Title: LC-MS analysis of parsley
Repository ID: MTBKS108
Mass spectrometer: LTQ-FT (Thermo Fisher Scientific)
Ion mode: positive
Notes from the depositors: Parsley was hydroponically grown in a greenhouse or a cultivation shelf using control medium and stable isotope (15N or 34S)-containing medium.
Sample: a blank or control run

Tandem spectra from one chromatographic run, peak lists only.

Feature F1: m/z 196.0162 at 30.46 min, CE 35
110.0156:2
133.1395:3
137.9558:100
139.0267:10
152.0211:4
154.9364:63
163.1725:2
172.9191:5
178.0080:9

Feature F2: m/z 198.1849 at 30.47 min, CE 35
69.0856:44
81.0366:49
82.9742:100
93.0176:38
95.0698:40
96.9480:83
106.9555:63
121.1008:53
156.9714:63
180.0185:40

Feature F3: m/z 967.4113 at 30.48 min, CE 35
869.8720:54
879.2965:33
898.5195:62
910.7532:100
931.1866:96

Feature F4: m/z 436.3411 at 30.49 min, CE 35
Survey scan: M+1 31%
149.0272:3
243.2752:5
391.0793:53
392.1285:100
395.8753:16
397.1624:5
411.9489:7
419.1209:18
419.9339:5
426.3137:7

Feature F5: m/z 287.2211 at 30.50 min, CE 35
125.1086:17
163.0861:9
183.1238:12
213.0768:12
224.9572:43
229.2342:14
244.7711:11
245.9816:100
246.9938:17
269.1964:63

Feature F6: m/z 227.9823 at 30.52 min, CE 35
186.8595:100
210.0647:2

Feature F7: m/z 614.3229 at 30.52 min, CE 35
421.7270:13
454.0874:17
499.7031:12
525.5919:18
568.7956:51
572.6331:61
575.0455:32
576.7224:18
595.8104:95
604.4489:100

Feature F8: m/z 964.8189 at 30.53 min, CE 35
821.4120:49
910.5446:33
928.0097:11
946.8494:100

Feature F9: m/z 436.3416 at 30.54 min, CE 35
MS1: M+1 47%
148.9592:3
237.1087:4
261.0563:7
280.2217:3
283.1526:5
391.1381:55
392.1454:100
396.0024:9
418.9991:8
420.1239:6

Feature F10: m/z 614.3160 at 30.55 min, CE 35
349.0665:45
446.0546:65
521.0416:24
522.9198:100
526.6168:21
568.2360:68
572.6602:82
584.3878:38
595.5419:52
596.2513:41

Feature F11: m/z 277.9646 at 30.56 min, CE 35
162.0469:2
201.0664:2
215.0388:2
218.9538:3
222.1093:3
235.1545:100
236.2488:20
236.9838:41
259.1107:10
260.0558:12

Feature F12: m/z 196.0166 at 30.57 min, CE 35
89.0740:6
133.0842:6
138.0140:100
139.0993:19
151.0416:8
151.9879:5
154.8810:80
163.0575:3
172.9403:5
178.0441:12

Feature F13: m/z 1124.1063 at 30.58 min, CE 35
563.9137:90
778.5953:100
867.4078:51
892.4581:31
991.2915:75
992.0963:98
1105.6990:76
1110.7773:69

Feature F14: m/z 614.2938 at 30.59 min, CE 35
553.1462:26
568.3912:54
570.6849:17
577.9594:18
581.4471:32
585.1451:24
595.3977:15
596.0108:100
597.1375:48
597.7906:30

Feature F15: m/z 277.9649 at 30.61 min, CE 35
96.0311:3
221.1010:2
231.2534:3
232.0742:4
235.2783:100
236.1743:25
236.9767:60
259.2615:11
259.9648:15
263.0576:2

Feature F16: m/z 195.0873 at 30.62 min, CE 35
89.0679:10
109.9898:3
133.0427:12
137.9874:100
151.1204:8
153.8747:3
163.0424:3
176.9557:10

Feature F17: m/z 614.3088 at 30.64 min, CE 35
418.0720:38
567.7436:91
572.9037:89
576.1581:33
578.6221:58
586.8053:100
595.7390:71
596.8419:93
605.6898:39
614.3122:87

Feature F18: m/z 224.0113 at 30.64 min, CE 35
139.9897:6
152.0355:12
152.9881:17
182.0394:5
182.9703:100
195.9906:6
200.7735:11
206.0614:11
207.1402:54
208.0355:27

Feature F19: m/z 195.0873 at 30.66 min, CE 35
88.9442:12
109.9575:3
133.0488:8
138.0239:100
150.9883:7
177.1414:7

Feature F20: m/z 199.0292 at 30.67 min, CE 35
69.0240:20
81.0506:17
82.9600:28
93.0641:16
94.9012:15
96.8665:35
106.9770:17
111.1068:18
120.9904:17
157.9258:100

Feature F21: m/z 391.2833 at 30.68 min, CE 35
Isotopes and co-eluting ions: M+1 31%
149.0156:100
150.0462:31
167.0919:24
279.0865:23
279.9860:14
350.8880:15
363.7916:11
369.2688:11
374.1654:26
375.3680:17

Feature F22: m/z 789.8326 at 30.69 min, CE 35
371.1999:39
622.9301:43
657.8040:100
736.6970:65
771.3289:64

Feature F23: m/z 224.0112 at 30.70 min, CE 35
152.1254:3
153.0240:11
180.9638:2
182.9198:100
195.0831:3
196.0794:6
205.0958:4
205.9057:4
207.1008:26
208.1179:13

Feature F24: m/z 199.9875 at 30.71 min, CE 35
158.8851:100

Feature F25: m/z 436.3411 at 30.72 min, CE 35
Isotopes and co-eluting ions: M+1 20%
149.0195:4
260.2801:5
278.9748:3
362.0292:2
391.0829:100
417.8583:5
419.2849:3

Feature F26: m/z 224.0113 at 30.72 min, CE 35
135.1204:5
152.0153:9
153.1453:15
179.0310:8
181.9577:5
182.9617:100
205.0778:6
207.1228:22
208.0363:14
209.9598:6

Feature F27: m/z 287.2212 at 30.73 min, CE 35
160.9549:12
174.8487:26
177.1055:19
222.8654:23
225.1031:56
245.9828:100
255.2364:11
263.7955:11
269.1647:96
270.9133:29

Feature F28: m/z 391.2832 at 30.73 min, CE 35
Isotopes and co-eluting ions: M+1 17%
148.9436:100
150.0469:40
167.0607:28
168.0769:9
260.7353:13
278.8253:11
279.9795:25
351.0403:31
374.0647:6
375.0472:8

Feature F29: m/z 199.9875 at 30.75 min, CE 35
158.8853:100
181.9960:2

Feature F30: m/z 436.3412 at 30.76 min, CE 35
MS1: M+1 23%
149.0384:3
278.9386:6
390.9734:100
395.0244:3
418.3252:3
419.0045:6

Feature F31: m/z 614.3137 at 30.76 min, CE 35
328.8897:42
514.9362:30
552.9141:45
567.7123:30
578.1078:40
579.0746:30
583.4863:42
596.3073:100
600.5706:57
603.7092:29

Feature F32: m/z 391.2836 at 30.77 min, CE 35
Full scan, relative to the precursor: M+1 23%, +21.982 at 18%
148.9631:100
149.9482:37
166.9389:20
278.8734:16
280.0269:10
345.9926:17
347.1052:6
350.9088:8
374.0806:19
375.0500:8

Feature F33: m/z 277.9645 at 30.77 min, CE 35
131.9095:2
231.0566:2
235.2184:100
236.8806:61
241.2063:3
259.1981:9
260.1140:13

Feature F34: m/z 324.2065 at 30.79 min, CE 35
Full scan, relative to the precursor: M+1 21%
212.0997:3
268.1353:100

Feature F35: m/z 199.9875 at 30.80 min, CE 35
158.9240:100
182.0365:2

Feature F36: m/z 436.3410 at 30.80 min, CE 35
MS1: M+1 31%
278.7130:2
391.0016:100
394.9031:5
418.7221:3

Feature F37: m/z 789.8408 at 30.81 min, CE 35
290.8311:23
628.8461:47
709.8254:100
725.8710:26
754.1539:15
768.2538:15
776.0847:30

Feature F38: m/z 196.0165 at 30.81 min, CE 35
89.0716:7
109.9800:3
133.0313:6
138.0676:100
139.0722:16
150.9867:5
151.9261:10
154.8909:65
177.0949:5
178.1086:6

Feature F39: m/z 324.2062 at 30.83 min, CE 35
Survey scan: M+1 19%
212.1739:3
268.1420:100

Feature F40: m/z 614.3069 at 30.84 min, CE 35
399.2134:14
543.9431:7
567.9274:9
575.8782:29
585.4502:15
595.8162:100

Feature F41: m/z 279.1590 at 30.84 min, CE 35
149.0062:45
166.8930:68
204.9972:100
233.2147:6
237.2230:8
237.9839:26
243.2088:6
250.9505:6
261.1015:16
263.3101:5

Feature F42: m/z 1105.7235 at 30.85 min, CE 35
1001.9645:18
1062.1296:14
1087.3658:100

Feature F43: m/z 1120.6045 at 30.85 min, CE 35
878.1901:71
890.5471:90
990.3518:69
1103.8854:100

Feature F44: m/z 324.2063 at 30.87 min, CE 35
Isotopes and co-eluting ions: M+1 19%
212.1298:3
268.1679:100

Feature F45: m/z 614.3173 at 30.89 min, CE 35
227.1385:38
357.0226:25
413.1898:57
444.5339:26
489.8874:27
553.4279:40
567.6832:51
572.7750:41
595.1159:100
609.8647:71

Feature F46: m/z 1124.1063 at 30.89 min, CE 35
567.2598:6
892.4276:22
972.2537:17
991.2197:100
992.2631:32
993.3596:19
1073.7378:28
1095.3604:6
1112.8362:42

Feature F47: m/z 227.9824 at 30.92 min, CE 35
186.9837:100

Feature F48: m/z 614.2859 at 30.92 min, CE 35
286.9485:23
471.7859:63
524.4763:23
558.3295:45
567.6365:24
570.4619:100
586.6190:33
595.7205:77
597.4777:19
598.1714:75

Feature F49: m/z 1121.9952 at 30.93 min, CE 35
757.8137:9
778.0577:20
786.9586:9
878.3091:26
879.0383:14
890.1660:48
891.1089:9
970.2974:11
990.1580:100
991.0786:26

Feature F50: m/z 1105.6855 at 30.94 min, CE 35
1042.4186:100
1083.3658:28

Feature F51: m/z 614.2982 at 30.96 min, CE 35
474.4771:24
549.6803:100
567.8703:54
572.7401:43
575.9218:25
583.5240:36
596.0527:31
596.6839:30
599.9247:29
605.8007:61

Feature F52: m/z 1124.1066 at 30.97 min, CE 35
567.1447:100
640.9915:16
779.2344:46
891.3524:49
991.3976:37
992.0693:95
1019.3982:50

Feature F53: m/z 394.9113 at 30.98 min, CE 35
170.9727:34
231.2906:32
257.1590:87
264.8258:56
349.3518:100
350.8450:34
353.0662:97
354.0272:76
369.8357:50
376.7682:39

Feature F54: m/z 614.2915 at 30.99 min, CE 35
198.9622:20
354.9025:9
512.2571:13
567.9482:10
568.6487:6
569.7654:5
572.8682:16
596.0258:100
596.6926:28
604.2970:27

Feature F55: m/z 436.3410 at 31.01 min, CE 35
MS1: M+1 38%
149.1603:9
379.0913:9
390.1853:9
391.3860:53
392.0347:100
393.0173:5
394.6519:5
395.9150:9
419.1811:37
428.3106:9

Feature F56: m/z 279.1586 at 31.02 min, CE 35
95.0434:3
149.0382:30
163.1065:3
167.0109:38
204.9925:100
237.1781:6
237.8797:16
243.2583:5
261.2083:20
273.6939:2

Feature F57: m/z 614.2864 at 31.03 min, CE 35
315.9138:97
476.2122:51
499.9038:100
568.1356:50
568.8573:52
577.8231:45
588.8544:55
590.6026:68
595.3760:68
597.1842:55

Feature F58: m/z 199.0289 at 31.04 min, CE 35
69.0614:13
80.9880:16
82.9153:36
95.0546:16
96.8978:26
107.0768:17
111.0993:21
113.9739:10
121.1163:14
157.9180:100

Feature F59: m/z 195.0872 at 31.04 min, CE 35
89.0332:17
110.1369:3
132.9713:15
138.0288:100
151.0919:9
154.0181:4
177.0647:16

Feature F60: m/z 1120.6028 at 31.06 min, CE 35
678.2211:63
877.9501:18
890.1219:100
989.9156:79
1020.6412:41

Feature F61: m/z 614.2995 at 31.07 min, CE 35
286.9498:23
296.9288:15
507.7441:18
536.9575:24
554.9130:12
568.3209:88
576.3274:23
595.8416:100
596.7862:15
598.8590:27

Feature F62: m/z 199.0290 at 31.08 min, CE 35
68.9923:17
81.0342:20
83.0207:28
93.0057:10
95.0286:18
97.0609:35
107.0488:14
111.0634:18
121.0686:18
157.8636:100

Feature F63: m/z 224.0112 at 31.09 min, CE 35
152.0948:5
153.0854:8
182.9962:100
194.9821:4
196.0387:4
200.8520:5
204.9375:6
205.9620:4
207.1293:29
208.0630:11

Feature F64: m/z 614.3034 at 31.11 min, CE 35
485.3220:16
516.1776:35
555.9942:24
567.6418:17
569.4147:22
590.0431:26
592.7989:21
595.9896:100
597.3675:90
604.9744:16

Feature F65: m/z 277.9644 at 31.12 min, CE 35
122.9979:5
195.8259:3
230.8878:4
232.0503:8
235.1445:100
236.2184:25
236.9036:67
259.2606:10
260.0247:7
262.1425:6

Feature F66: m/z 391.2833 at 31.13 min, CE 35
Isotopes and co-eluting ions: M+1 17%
149.0985:100
150.0490:24
168.1412:7
279.1519:28
280.0842:15
346.0025:25
347.0883:6
350.8691:17
374.2141:10
375.0244:12

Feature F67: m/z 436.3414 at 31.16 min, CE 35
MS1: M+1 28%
149.0599:6
227.1517:2
279.1156:3
391.1520:100
392.1405:3
394.1115:2
394.8883:8
400.7300:4
409.1116:3
418.1299:4

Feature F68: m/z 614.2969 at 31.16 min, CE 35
329.0251:43
485.8266:63
564.2393:76
567.6053:69
569.7990:31
571.7255:57
585.7953:27
592.5997:100
595.7193:31
596.8508:32

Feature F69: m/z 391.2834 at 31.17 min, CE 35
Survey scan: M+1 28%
148.9572:100
149.9653:53
166.9523:20
168.0643:15
210.1878:16
279.1448:13
280.0491:18
374.0512:19
375.2407:23
383.1393:12

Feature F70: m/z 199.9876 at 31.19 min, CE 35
158.9006:100

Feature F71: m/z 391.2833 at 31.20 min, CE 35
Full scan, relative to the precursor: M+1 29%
148.9597:100
150.0804:65
166.9270:30
167.8560:22
279.8872:24
291.1003:7
347.2341:13
351.0371:21
373.9664:29
375.0557:14

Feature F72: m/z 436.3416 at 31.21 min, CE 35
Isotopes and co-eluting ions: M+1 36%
260.2074:8
283.2283:8
345.3520:6
391.3148:12
392.1813:100
396.0209:10
402.3871:4
411.1055:4
418.9123:17
419.9153:22

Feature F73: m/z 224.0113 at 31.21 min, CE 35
153.1623:4
177.8961:5
181.1970:4
182.8871:100
196.1169:5
200.7783:7
205.0646:6
206.1485:9
207.0940:33
208.0727:17

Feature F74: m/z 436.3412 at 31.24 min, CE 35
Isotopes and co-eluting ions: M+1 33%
149.0948:7
391.0020:100
394.2756:3
417.9278:2

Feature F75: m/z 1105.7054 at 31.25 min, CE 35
1059.3239:100
1087.4370:28
1088.7773:86

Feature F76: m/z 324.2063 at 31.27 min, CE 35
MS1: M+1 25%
212.1507:3
268.1779:100

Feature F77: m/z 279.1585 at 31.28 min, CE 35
148.9941:64
167.0025:62
204.2072:18
204.9065:100
233.1134:8
236.8536:11
237.8593:43
251.1829:8
261.1967:39
262.0883:10

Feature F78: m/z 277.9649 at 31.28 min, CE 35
177.1089:4
232.0313:2
235.0891:100
236.2274:19
237.0025:60
259.2697:12
260.1236:16

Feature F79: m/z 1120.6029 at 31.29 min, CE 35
443.1530:48
890.3726:38
990.3022:100
1102.7136:26

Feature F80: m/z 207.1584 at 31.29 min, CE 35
88.8708:20
93.0692:3
107.0841:4
133.0128:48
137.0612:3
145.0409:40
151.0658:100
161.0444:5
166.0072:7
189.0902:19

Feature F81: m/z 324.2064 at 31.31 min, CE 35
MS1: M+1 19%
212.1316:3
268.1557:100

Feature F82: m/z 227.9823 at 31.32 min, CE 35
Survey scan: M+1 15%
186.8988:100
210.1961:2

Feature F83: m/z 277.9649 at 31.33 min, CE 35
120.9127:2
192.0814:4
215.1822:6
235.2251:100
236.2307:20
236.9854:93
253.8762:4
254.7803:13
259.1688:31
260.0989:24

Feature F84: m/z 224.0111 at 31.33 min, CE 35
152.1128:4
153.1145:15
165.0875:10
182.9802:100
200.9720:5
205.1196:10
206.1196:12
207.0811:24
208.0477:9
209.0506:6

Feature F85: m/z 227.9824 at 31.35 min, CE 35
186.8905:100
210.1503:3

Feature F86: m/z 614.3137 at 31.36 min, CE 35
470.2847:26
534.3402:21
558.6732:23
568.8738:57
569.9297:28
578.3036:38
578.9803:25
593.2160:100
595.5667:68
596.2944:85

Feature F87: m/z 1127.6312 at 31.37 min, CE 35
874.1202:39
1042.8253:100

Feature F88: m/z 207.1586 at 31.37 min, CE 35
89.0264:27
107.0851:4
122.9525:3
133.0939:58
145.1279:36
151.0904:100
162.9197:3
166.0116:5
179.1869:5
189.1159:14

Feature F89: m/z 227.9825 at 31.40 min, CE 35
186.9578:100
210.0152:3

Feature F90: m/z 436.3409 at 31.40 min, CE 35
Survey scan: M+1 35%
231.2442:6
237.0279:6
279.2208:7
283.2844:8
367.2664:5
390.9978:46
392.1273:100
395.6955:12
418.9920:42
423.1289:5

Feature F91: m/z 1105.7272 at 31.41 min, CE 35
941.0591:100
1084.8977:71

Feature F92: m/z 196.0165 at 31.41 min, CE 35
89.1068:4
132.9419:5
138.0641:100
139.0775:16
150.9926:6
151.9650:6
154.9551:65
163.1131:6
177.0364:5
178.0779:14

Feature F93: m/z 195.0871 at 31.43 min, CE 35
89.0149:13
107.0424:2
110.0210:4
132.9931:15
138.0774:100
151.0286:10
153.9415:6
177.0153:11

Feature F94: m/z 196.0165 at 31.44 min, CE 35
89.0520:6
138.0207:100
139.0658:17
151.1432:9
151.8749:5
154.9350:65
168.1316:3
177.1720:2
178.0590:5

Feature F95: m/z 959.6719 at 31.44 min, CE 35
870.6640:10
883.5005:11
911.1888:39
914.0267:57
941.2561:18
942.2774:100
945.6248:11

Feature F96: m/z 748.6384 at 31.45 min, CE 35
596.4422:85
691.1602:14
712.8871:39
713.6622:35
722.8229:39
730.6816:100

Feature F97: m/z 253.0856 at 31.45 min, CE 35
150.9154:67
195.1733:29
197.1205:57
207.2237:29
210.9628:33
211.9631:27
225.2010:42
231.8782:27
235.1918:100
236.1414:19

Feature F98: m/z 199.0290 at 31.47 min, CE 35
69.0430:11
81.0413:15
82.9101:29
93.0835:11
94.9363:16
96.9957:29
106.9904:15
111.0122:19
121.0279:13
157.9183:100

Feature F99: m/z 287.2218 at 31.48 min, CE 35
187.0591:7
198.8797:9
223.0302:19
225.0314:24
246.0528:100
259.0441:7
262.2839:10
269.1242:63
270.0707:8
272.2849:8

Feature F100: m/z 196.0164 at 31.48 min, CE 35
80.9349:3
89.0908:5
133.0007:5
138.0712:100
139.0938:15
151.1326:6
151.9609:4
154.8742:64
167.0412:3
178.0787:7
